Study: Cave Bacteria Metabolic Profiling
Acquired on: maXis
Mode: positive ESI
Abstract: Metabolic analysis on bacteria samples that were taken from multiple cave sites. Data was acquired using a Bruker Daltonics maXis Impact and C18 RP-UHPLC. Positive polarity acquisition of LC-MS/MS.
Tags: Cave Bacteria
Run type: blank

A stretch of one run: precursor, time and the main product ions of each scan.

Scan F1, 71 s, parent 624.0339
622.028:100 540.008:13 558.016:7 477.989:6 393.969:5 475.993:5 415.975:5

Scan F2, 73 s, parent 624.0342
622.029:100 540.003:11 455.987:7 477.989:5 558.015:5 624.032:4

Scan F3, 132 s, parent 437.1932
437.195:100 331.299:15 262.116:13 202.011:13 315.168:12 96.089:11 239.162:11 165.083:11 196.052:11 251.087:11 207.017:11 205.014:10 431.137:10 307.052:10 132.993:10 217.075:10 164.923:9 253.062:9 310.247:9 295.088:9 299.265:9 193.083:9

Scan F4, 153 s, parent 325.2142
325.217:100 149.025:43 186.218:25 197.128:21 137.014:18 119.087:17 215.894:16 88.007:16 169.102:15 261.221:15 95.084:15 247.072:15 255.208:15 274.057:14 285.284:14 196.980:14 269.189:14 323.255:14 97.044:13 207.012:13 114.975:13 263.199:13

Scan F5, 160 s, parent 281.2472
149.023:100 135.117:20 161.131:15 150.027:13 225.123:13 177.170:10 143.083:9 121.028:9 146.090:9 149.052:9 213.160:9 150.098:9 160.083:9 183.052:8 125.097:8 124.119:8 153.128:8 224.247:8 96.089:8 143.988:8 240.149:8 95.084:8

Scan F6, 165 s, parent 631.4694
327.229:100 328.235:61 301.141:20 345.247:20 319.240:19 351.250:16 343.210:16 352.249:16 307.229:14 335.253:14 325.211:13 320.986:12 321.238:12 328.310:12 565.540:12 329.205:12 301.270:11 599.357:11 349.184:11 165.086:11 321.200:11 155.015:11

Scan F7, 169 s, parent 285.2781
201.127:100 135.115:100 163.109:100 107.086:89 121.101:87 109.099:79 143.085:72 283.205:71 171.116:70 215.143:65 243.171:63 183.119:58 161.095:57 131.085:54 133.103:53 231.173:53 145.101:52 135.082:51 171.080:50 105.069:48 157.101:47 177.161:47

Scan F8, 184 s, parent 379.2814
216.161:100 295.125:93 177.165:90 341.301:87 125.060:85 184.889:85 288.251:84 198.997:82 217.207:80 201.004:78 136.085:77 214.249:76 231.100:76 189.003:72 214.266:70 161.130:67 115.964:66 243.079:65 267.151:65 191.000:62 205.020:60 263.105:60

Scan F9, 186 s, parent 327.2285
327.228:100 325.217:14 224.122:12 177.167:12 167.145:12 227.060:11 165.896:11 256.900:11 245.879:10 201.012:10 280.178:10 189.123:10 212.081:10 268.211:10 202.857:10 181.121:9 303.281:9 135.118:9 163.104:9 105.072:9 239.137:9 285.283:8

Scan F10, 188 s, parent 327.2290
327.229:100 162.886:13 325.212:13 171.085:12 190.163:11 238.882:11 230.867:10 117.962:10 205.036:10 157.104:10 186.234:10 288.187:10 192.872:9 95.086:9 96.091:9 153.000:9 166.001:9 285.273:9 261.894:9 116.983:9 165.110:9 217.885:8

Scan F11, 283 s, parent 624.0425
622.029:100 540.007:13 477.989:8 475.988:5 415.975:4 558.023:4

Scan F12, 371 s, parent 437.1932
437.193:100 192.942:17 283.131:13 99.986:12 263.089:11 141.960:11 270.992:10 323.162:10 225.956:10 137.130:10 367.930:9 382.157:9 199.022:9 303.131:9 144.036:9 183.941:9 357.049:9 381.097:9 214.124:9 359.194:9 249.094:9 242.964:8

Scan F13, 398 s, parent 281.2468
149.023:100 150.028:34 135.120:25 121.101:22 121.026:21 153.128:18 93.069:16 105.070:16 107.084:12 97.079:11 185.096:10 122.033:9 265.192:8 193.154:8 211.145:8 109.099:8 116.972:8 91.056:8 191.176:8 266.264:8 111.085:7 133.101:7

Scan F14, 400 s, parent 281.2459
149.023:100 150.027:29 149.132:28 223.086:18 163.152:16 121.030:15 211.150:15 267.160:14 111.080:14 209.182:14 105.074:13 109.099:13 106.074:13 147.118:13 107.085:13 179.141:13 253.160:13 128.066:12 84.905:12 153.083:12 156.183:12 136.122:12

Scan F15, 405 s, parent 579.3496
579.346:100 577.435:24 301.143:22 302.144:15 576.424:14 327.228:12 281.147:11 164.999:10 169.086:10 274.218:10 541.281:10 306.268:10 345.201:9 195.076:9 283.201:9 155.070:9 443.143:9 329.218:9 214.092:9 273.215:9 325.221:9 497.369:9

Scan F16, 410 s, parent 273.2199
273.218:100 203.144:65 201.164:32 156.089:29 135.082:28 147.078:25 131.081:21 161.134:21 201.131:21 271.204:20 135.116:20 149.094:19 155.080:18 213.164:18 173.129:18 149.134:18 107.083:17 169.100:17 255.207:17 187.108:16 96.091:16 178.163:16

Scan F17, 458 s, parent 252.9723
115.964:100 117.960:55 135.972:15 133.977:14 119.953:14 98.961:11 203.875:11 211.009:11 144.992:10 148.914:10 183.098:10 215.873:10 125.964:10 132.998:10 153.975:9 118.957:9 169.977:9 208.881:9 118.961:9 158.986:9 243.876:9 94.900:9

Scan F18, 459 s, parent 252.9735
115.963:100 117.959:34 133.976:13 164.094:12 247.985:11 125.969:10 142.988:9 104.942:9 118.964:9 115.990:9 158.982:8 211.041:8 227.957:8 227.006:8 171.028:8 180.816:8 166.917:8 167.990:8 92.903:8 192.917:8 209.091:8 125.098:7

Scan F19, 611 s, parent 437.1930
437.194:100 303.123:16 142.938:10 304.165:10 164.931:10 209.116:10 355.763:10 315.134:9 288.177:9 369.178:9 260.135:9 283.175:9 132.991:8 175.110:8 224.129:8 133.067:7 313.228:7 327.156:7 323.216:7 169.025:7 233.112:7 217.073:7

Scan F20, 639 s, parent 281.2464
149.023:100 150.025:29 107.082:14 163.147:12 105.072:10 139.121:9 184.894:8 150.061:8 182.069:7 117.074:7 203.889:7 206.106:7 97.062:7 119.085:7 149.136:6 241.155:6 122.031:6 111.081:6 255.176:6 144.057:6 121.106:6 153.123:6

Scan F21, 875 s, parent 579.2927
301.141:100 302.145:20 327.226:14 303.150:5 381.330:5

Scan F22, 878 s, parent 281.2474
149.023:100 150.026:41 149.130:12 107.082:11 97.102:10 96.089:9 221.133:9 139.112:9 121.097:8 163.148:8 167.139:8 236.071:8 254.158:8 112.892:8 141.133:8 157.064:8 177.162:8 186.099:8 159.118:7 204.088:7 119.082:7 164.035:7

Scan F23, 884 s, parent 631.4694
327.229:100 328.234:16 329.241:16 321.237:10 351.250:9 301.144:9 305.241:8 325.224:8 362.271:8 351.323:8 140.025:8 133.087:7 597.321:7 352.270:7 304.193:6 403.309:6 213.108:6 331.176:6 240.875:6 341.155:6 373.234:6 319.226:6

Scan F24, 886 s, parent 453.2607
453.260:100 93.068:12 237.116:12 126.952:11 203.143:11 167.040:11 300.246:11 243.048:10 398.212:10 320.154:10 123.078:10 279.175:10 323.227:10 439.316:10 109.103:9 133.101:9 411.224:9 451.343:9 231.110:9 253.022:9 269.186:9 437.397:9

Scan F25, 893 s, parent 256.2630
256.263:100 155.085:12 102.092:10 141.074:9 157.104:7 115.971:7 145.066:7 107.083:7 144.138:7 102.114:7 120.079:7 116.972:6 174.990:6 201.171:6 189.996:6 226.180:6 130.127:6 166.986:6 116.107:6 182.067:6 241.078:6 234.905:6

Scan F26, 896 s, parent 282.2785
150.026:100 135.113:96 211.149:76 147.118:68 182.106:67 173.092:62 96.855:60 215.142:58 134.094:57 121.100:55 185.151:55 211.113:54 97.099:51 198.255:49 149.024:49 156.159:49 210.124:48 215.889:48 137.140:47 155.086:45 229.154:45 131.095:43

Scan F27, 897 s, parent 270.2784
270.279:100 169.102:56 133.106:49 201.161:45 230.154:45 121.062:39 147.120:38 183.116:36 258.196:35 157.101:34 149.133:33 163.110:33 203.142:31 95.084:29 145.099:28 217.154:28 136.064:26 162.106:26 135.078:25 189.168:25 172.085:23 173.098:23

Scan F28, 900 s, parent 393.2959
149.022:100 393.297:20 150.025:10 281.169:9 167.031:8 174.992:7 345.317:6 121.030:6 134.097:6 189.011:6 209.114:6 257.112:6 112.991:5 169.040:5 187.045:5 191.185:5 303.226:5 183.063:5 157.014:5 227.057:5 391.314:5 120.050:5

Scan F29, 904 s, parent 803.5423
413.265:100 301.144:24 414.272:16 351.254:16 462.111:14 313.020:13 300.670:13 482.670:13 693.458:12 413.375:12 276.901:12 242.845:12 367.210:12 360.261:11 189.017:11 514.792:11 577.058:11 469.326:11 735.465:11 526.307:10 198.863:10 321.236:10

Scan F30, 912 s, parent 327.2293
327.229:100 325.222:17 243.886:14 202.866:13 217.883:11 133.101:10 98.962:10 165.119:10 131.082:9 230.862:9 231.860:9 279.909:9 156.974:8 204.861:8 219.902:8 261.892:8 173.991:7 240.868:7 161.138:7 325.181:7 95.083:7 193.866:7

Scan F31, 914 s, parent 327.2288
327.227:100 325.214:22 251.912:15 233.897:14 239.107:14 176.859:13 229.039:12 240.875:12 215.890:11 123.123:11 187.114:11 181.097:11 325.271:10 149.136:10 231.893:10 191.064:10 231.960:9 256.920:9 217.885:9 217.908:9 183.050:9 191.182:9

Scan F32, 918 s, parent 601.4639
601.463:100 315.229:15 170.961:12 279.122:10 302.144:10 375.176:10 151.145:9 185.893:9 294.908:9 409.139:9 212.832:9 295.905:9 381.294:9 518.284:9 273.147:9 327.231:9 163.913:9 381.334:8 226.896:8 141.034:8 233.100:8 449.714:8

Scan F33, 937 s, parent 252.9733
115.963:100 117.959:65 119.956:22 116.976:10 137.984:9 117.912:9 184.924:8 126.997:8 145.049:8 182.905:8 98.973:7 177.162:7 166.922:7 118.967:7 193.042:6 208.089:6 167.102:6 237.123:6 120.955:6 133.974:6 153.938:6 113.969:5

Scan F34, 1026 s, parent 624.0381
622.029:100 540.005:19 477.986:7 475.990:6 331.951:5 415.969:5 558.016:4 455.985:4

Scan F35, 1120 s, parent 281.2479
149.024:100 150.028:30 121.030:16 213.123:16 133.101:12 200.042:11 175.150:11 111.119:11 151.081:11 232.224:9 208.132:9 152.111:9 180.096:8 226.118:8 150.052:8 279.129:8 242.256:8 142.075:8 208.181:8 152.070:8 151.116:7 223.204:7

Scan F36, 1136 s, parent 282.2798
147.078:100 197.134:96 247.242:89 109.100:87 149.025:83 100.078:80 201.130:80 175.110:77 185.097:77 107.085:74 177.123:73 129.069:72 187.149:72 147.118:70 173.098:70 243.213:65 134.096:65 163.114:65 137.134:63 161.097:62 127.060:60 69.094:59

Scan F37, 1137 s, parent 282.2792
134.092:100 145.101:84 227.144:75 107.085:69 128.105:68 150.025:66 239.146:62 133.098:61 109.099:56 147.117:49 161.103:49 220.126:49 202.170:48 213.160:48 179.145:47 198.136:45 192.179:45 151.030:44 201.160:44 136.117:43 157.097:43 171.081:43

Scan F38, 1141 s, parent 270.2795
270.278:100 161.131:67 163.110:65 173.095:65 201.161:63 135.078:60 188.118:60 162.103:59 215.143:58 97.065:56 258.199:52 145.101:47 199.144:40 105.070:39 191.149:38 120.082:36 175.118:33 189.125:32 98.985:30 254.254:30 111.079:29 231.173:29

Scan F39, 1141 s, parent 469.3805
469.387:100 467.536:25 147.007:22 277.097:19 189.006:17 281.121:17 236.930:16 189.088:16 287.175:16 329.205:16 141.899:15 212.911:15 346.977:14 195.038:14 199.154:14 204.023:14 297.105:14 212.030:13 357.231:13 233.127:13 296.977:13 357.204:13
